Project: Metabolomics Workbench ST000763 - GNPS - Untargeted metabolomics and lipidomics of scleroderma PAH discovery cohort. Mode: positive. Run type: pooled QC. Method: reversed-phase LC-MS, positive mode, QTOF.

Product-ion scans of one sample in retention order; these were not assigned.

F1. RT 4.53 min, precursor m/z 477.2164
mz,intensity
213.1639,43
215.1435,134
223.0521,196
243.1742,54
271.2062,211
279.1150,329
305.0349,183
335.1777,626
361.0973,424
417.1591,999
477.2171,67

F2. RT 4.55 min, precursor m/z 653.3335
mz,intensity
189.0305,28
353.1929,31
391.1174,46
417.1728,46
439.1541,28
447.1588,78
447.1846,50
566.4639,80
591.1521,33
593.2988,114
608.3015,44
608.3391,27
612.4293,50
616.1812,42
617.1362,25
636.3771,34
636.4199,84
653.3360,999

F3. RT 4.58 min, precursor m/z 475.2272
mz,intensity
147.0208,83
335.1797,71
361.0973,58
362.0988,41
363.1038,82
417.1571,198
418.1603,254
419.1639,999
475.2271,688

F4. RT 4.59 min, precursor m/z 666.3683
mz,intensity
509.1833,115
565.2449,92
621.3078,999
666.3663,965

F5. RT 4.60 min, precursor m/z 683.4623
mz,intensity
59.0636,42
500.4379,47
510.1872,62
511.1900,117
566.2464,52
567.2488,131
622.3107,142
623.3107,999
624.4285,107
683.4604,938

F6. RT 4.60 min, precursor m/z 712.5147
mz,intensity
88.1126,204
89.1154,38
184.0694,11
565.2363,14
571.4270,64
621.2817,10
621.3149,79
643.2955,64
644.3090,20
652.1544,15
694.3546,135
694.3942,15
710.2552,10
712.5092,999

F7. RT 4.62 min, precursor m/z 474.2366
mz,intensity
147.0210,90
362.1005,73
417.1596,199
418.1618,999

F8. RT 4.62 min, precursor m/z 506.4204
mz,intensity
88.1147,830
321.1341,61
377.0869,37
377.0990,121
377.1857,165
433.1520,138
433.2448,59
489.2088,117
489.2246,63
489.3105,100
489.4367,63
506.4213,999

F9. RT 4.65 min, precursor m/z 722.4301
mz,intensity
102.1291,410
509.1827,52
565.2461,37
621.3085,608
722.4252,999

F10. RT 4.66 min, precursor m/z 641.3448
mz,intensity
511.1907,112
512.1940,170
567.2540,55
568.2562,163
623.3148,49
624.3182,999
641.3455,177

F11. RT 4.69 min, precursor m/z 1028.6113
mz,intensity
509.1842,54
565.2458,86
621.3088,999
638.3348,358
1028.6110,110

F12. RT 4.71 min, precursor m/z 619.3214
mz,intensity
501.1772,999

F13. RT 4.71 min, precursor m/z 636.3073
mz,intensity
321.1653,53
337.1406,108
337.1528,256
349.1560,55
565.2054,174
565.2322,70
618.5225,110
619.2766,266
619.2989,999
621.2822,220
621.3170,293

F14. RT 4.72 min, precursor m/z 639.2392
mz,intensity
223.0523,54
272.2099,52
279.1151,60
280.1184,50
335.1777,65
336.1816,80
453.1232,66
454.1264,97
509.1849,169
510.1873,281
565.2477,84
566.2498,346
621.3103,80
622.3110,999

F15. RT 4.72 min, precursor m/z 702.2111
mz,intensity
207.0320,74
223.0638,211
266.9991,210
281.0513,293
297.0826,139
315.0919,41
341.0180,437
355.0700,922
371.1013,832
429.0879,659
445.1194,612
519.1381,54
644.2903,84
667.1728,215
685.1846,41
702.2103,999

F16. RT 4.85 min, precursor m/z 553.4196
mz,intensity
59.0628,195
88.1174,23
255.2347,12
270.2538,9
365.1730,11
389.0539,11
465.4677,9
466.2841,19
471.4475,13
493.2266,10
493.2481,40
499.4525,10
500.4624,16
517.4605,33
518.4900,30
535.1978,13
535.4199,17
553.4191,999

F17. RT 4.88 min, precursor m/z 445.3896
mz,intensity
137.0595,113
151.0751,49
165.0911,86
177.0891,53
189.1303,42
193.1215,57
203.1060,80
207.1390,43
263.2005,52
277.2179,55
291.2321,50
347.3011,44
385.3469,197
399.3601,187
403.3592,219
417.3735,349
427.3583,222
428.3668,999

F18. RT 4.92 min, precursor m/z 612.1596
mz,intensity
207.0280,100
223.0641,160
266.9994,72
281.0511,632
297.0831,397
299.0570,69
355.0695,788
357.0675,38
371.1022,236
400.9810,40
432.3825,83
433.3926,78
457.0316,32
595.1349,219
595.1680,37
612.1591,999

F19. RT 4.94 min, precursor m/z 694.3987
mz,intensity
74.0986,95
579.5358,445
694.4000,999

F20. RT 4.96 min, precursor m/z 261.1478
mz,intensity
98.9759,999
99.9805,443
140.0009,421
141.0009,273
141.0427,293
142.0346,60
158.9977,57
159.0342,389
159.9969,64
160.0084,149
160.0363,600
201.0609,175
219.0898,199
219.1258,100

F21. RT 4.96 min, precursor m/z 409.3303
mz,intensity
71.0868,64
149.0233,999
150.0265,486
167.0345,154
168.0364,54
279.1553,55
280.1634,92
392.2853,725
409.3268,326

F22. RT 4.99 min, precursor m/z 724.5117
mz,intensity
88.1133,37
102.1274,85
103.1314,36
184.0725,45
514.4613,47
623.3112,58
625.4114,38
665.4087,30
665.4972,22
676.3355,23
683.2289,400
689.4733,24
697.5258,34
698.5161,50
707.3955,37
707.4599,38
707.5125,63
724.5121,999

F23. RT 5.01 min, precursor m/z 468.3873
mz,intensity
89.0535,27
89.0626,40
133.0840,121
165.1632,37
177.1131,38
195.1289,40
283.1778,576
331.3196,156
415.4239,117
433.3995,89
451.3492,243
451.4157,30
451.4632,525
468.3861,999

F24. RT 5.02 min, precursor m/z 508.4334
mz,intensity
74.0983,87
118.1231,193
357.2986,725
379.1607,49
425.2798,209
450.3614,215
491.4374,449
508.4296,999

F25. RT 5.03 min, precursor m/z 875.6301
mz,intensity
413.2675,999
485.3590,42
514.4570,262
552.3297,118
638.4498,470
676.5394,65
697.5300,171
698.5086,50
814.4816,72
815.4386,54
817.5576,345
817.5926,135
875.6276,618

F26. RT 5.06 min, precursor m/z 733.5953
mz,intensity
184.0729,281
675.5411,999
733.5909,172

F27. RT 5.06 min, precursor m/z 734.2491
mz,intensity
184.0728,215
616.1735,999
674.2284,167
675.5413,136
676.5449,892
734.2468,59

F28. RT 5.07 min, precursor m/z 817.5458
mz,intensity
163.1111,73
219.1736,120
470.2276,46
576.2689,234
632.3296,350
688.3943,748
713.4883,57
744.4570,191
757.5333,31
800.5156,66
817.5449,999

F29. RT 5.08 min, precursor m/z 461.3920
mz,intensity
131.0892,48
149.0943,20
165.0930,38
177.0889,59
215.1404,18
233.1530,51
319.2686,37
373.3472,27
387.3574,55
401.3765,45
403.3587,22
411.3609,25
419.3277,23
419.3537,89
426.3850,35
429.3683,347
443.4089,18
461.3974,999

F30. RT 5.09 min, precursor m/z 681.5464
mz,intensity
453.1135,13
468.4750,26
474.4749,20
498.4875,149
509.1854,40
565.2485,30
621.3110,147
622.4760,317
639.3228,23
681.5501,999

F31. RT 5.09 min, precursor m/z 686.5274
mz,intensity
184.0735,422
514.4578,360
638.4460,540
669.4886,50
669.5205,42
675.5401,999
686.5266,606

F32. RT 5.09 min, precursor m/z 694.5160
mz,intensity
474.4704,42
492.4752,71
579.5328,420
664.9855,62
694.5150,999

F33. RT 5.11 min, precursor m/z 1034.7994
mz,intensity
104.1011,52
413.2659,77
414.2654,129
638.4385,160
643.2853,144
643.3282,96
644.2892,587
697.5233,999

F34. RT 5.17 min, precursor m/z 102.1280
mz,intensity
58.0690,42
60.0481,420
60.0844,271
74.0979,21
102.1297,999

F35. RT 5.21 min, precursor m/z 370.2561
mz,intensity
71.0781,25
86.0971,19
93.0681,15
104.1113,21
118.9242,38
135.9206,31
136.9347,28
162.9465,286
171.1131,18
180.9541,18
184.0701,23
222.0176,97
239.1355,55
252.1489,19
262.2563,121
264.2708,22
361.2556,249
370.2581,999

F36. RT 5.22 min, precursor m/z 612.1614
mz,intensity
207.0331,121
223.0645,223
267.0010,56
281.0524,999
297.0836,560
299.0624,81
355.0708,713
371.1040,51
373.0843,62
595.1342,213
612.1609,685

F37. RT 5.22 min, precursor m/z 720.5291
mz,intensity
184.0739,75
185.0763,12
280.2634,12
346.0164,7
461.7897,24
500.4849,69
501.4812,6
518.4636,5
518.4910,61
621.3375,7
650.4266,8
680.4315,26
690.9964,54
718.2208,5
720.5353,999

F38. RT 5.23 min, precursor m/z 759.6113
mz,intensity
184.0738,262
701.5593,999
759.6117,183

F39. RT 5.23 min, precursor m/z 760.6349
mz,intensity
184.0735,233
701.5594,82
702.5621,999

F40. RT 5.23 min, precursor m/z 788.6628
mz,intensity
184.0732,219
701.5603,999
788.6592,61

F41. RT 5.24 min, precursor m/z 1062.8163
mz,intensity
184.0737,130
540.4792,57
664.4593,130
701.5578,999
702.5568,62
723.5412,713
724.5413,50
1062.8176,554

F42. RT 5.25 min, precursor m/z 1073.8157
mz,intensity
540.4772,50
664.4667,146
723.5403,999
724.5457,80
1073.8132,515

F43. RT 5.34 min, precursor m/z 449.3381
mz,intensity
59.0631,573
366.2134,34
449.3381,999

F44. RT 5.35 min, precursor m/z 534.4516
mz,intensity
88.0789,19
88.1139,260
102.1265,19
106.0879,166
143.1542,21
165.0897,86
365.3087,13
397.0438,18
439.1243,14
493.2165,164
517.4503,20
534.4534,999

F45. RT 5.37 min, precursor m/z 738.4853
mz,intensity
88.1130,52
263.2363,36
265.2533,25
281.2468,46
421.2592,28
423.2724,47
439.2709,51
545.4982,79
685.5074,28
703.5183,167
721.5215,607
738.4904,999

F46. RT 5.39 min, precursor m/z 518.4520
mz,intensity
88.1136,350
167.0694,38
367.3315,56
431.3483,191
518.4540,999

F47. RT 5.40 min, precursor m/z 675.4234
mz,intensity
184.0740,159
615.1768,74
616.1531,17
616.1763,22
617.1751,60
657.5436,11
675.4183,999

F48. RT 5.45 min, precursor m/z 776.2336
mz,intensity
207.0322,48
223.0631,145
266.9994,147
281.0511,395
297.0826,141
341.0183,327
355.0701,745
371.1008,879
389.1119,62
415.0369,68
429.0889,494
445.1201,509
503.1069,348
519.1389,128
741.1932,342
776.2286,999

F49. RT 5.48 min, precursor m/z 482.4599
mz,intensity
133.0843,82
252.2718,69
264.2673,944
282.2721,169
283.1764,69
446.4180,56
446.4463,82
447.4167,41
464.4449,999
465.4393,73
465.4672,99
482.4642,231

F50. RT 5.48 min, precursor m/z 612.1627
mz,intensity
207.0323,188
223.0634,243
266.9966,129
281.0498,564
297.0819,320
299.0631,116
355.0690,815
371.1016,107
400.9801,33
457.0065,43
487.0641,48
595.1398,334
612.1667,999

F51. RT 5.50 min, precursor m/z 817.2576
mz,intensity
59.0635,91
179.1061,30
184.0734,67
219.1743,61
730.5374,638
800.5219,39
817.2565,999

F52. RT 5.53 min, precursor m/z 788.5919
mz,intensity
184.0737,141
730.5372,999
788.5902,235

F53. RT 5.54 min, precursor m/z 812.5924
mz,intensity
184.0735,147
626.5189,54
627.5250,212
752.5154,79
754.5353,999
794.6125,44

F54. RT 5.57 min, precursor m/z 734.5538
mz,intensity
184.0737,95
184.1856,14
185.0748,19
186.0789,25
282.2814,15
536.4957,13
536.5085,12
554.5126,74
572.5233,228
593.5211,12
609.2463,12
616.1723,191
638.1707,13
674.2225,32
675.5120,19
716.5427,22
716.5741,15
734.5555,999

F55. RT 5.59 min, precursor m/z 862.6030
mz,intensity
184.0746,139
520.5106,107
538.5194,54
585.5203,237
626.3716,63
802.5491,46
804.5515,999
844.5984,60
845.5472,174

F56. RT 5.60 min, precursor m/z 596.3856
mz,intensity
327.0705,51
383.1369,124
439.2048,482
489.0497,50
495.2665,404
551.3262,670
596.3862,999

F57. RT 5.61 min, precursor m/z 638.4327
mz,intensity
88.1133,236
453.1198,45
509.1845,142
565.2445,114
621.3093,702
638.4320,999

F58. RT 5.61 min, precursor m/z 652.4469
mz,intensity
101.1078,33
102.1290,341
184.0692,15
261.1087,17
495.2549,42
551.3411,41
594.4805,20
617.5126,20
635.3681,170
652.4436,999

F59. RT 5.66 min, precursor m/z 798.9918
mz,intensity
149.0182,123
149.0253,277
184.0625,615
184.0794,406
391.2859,598
613.5068,999
614.5343,125
739.4539,548
792.5464,426

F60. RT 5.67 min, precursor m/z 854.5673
mz,intensity
184.0733,102
577.5186,355
671.4896,19
794.5010,16
795.4874,19
837.5475,51
854.5649,999
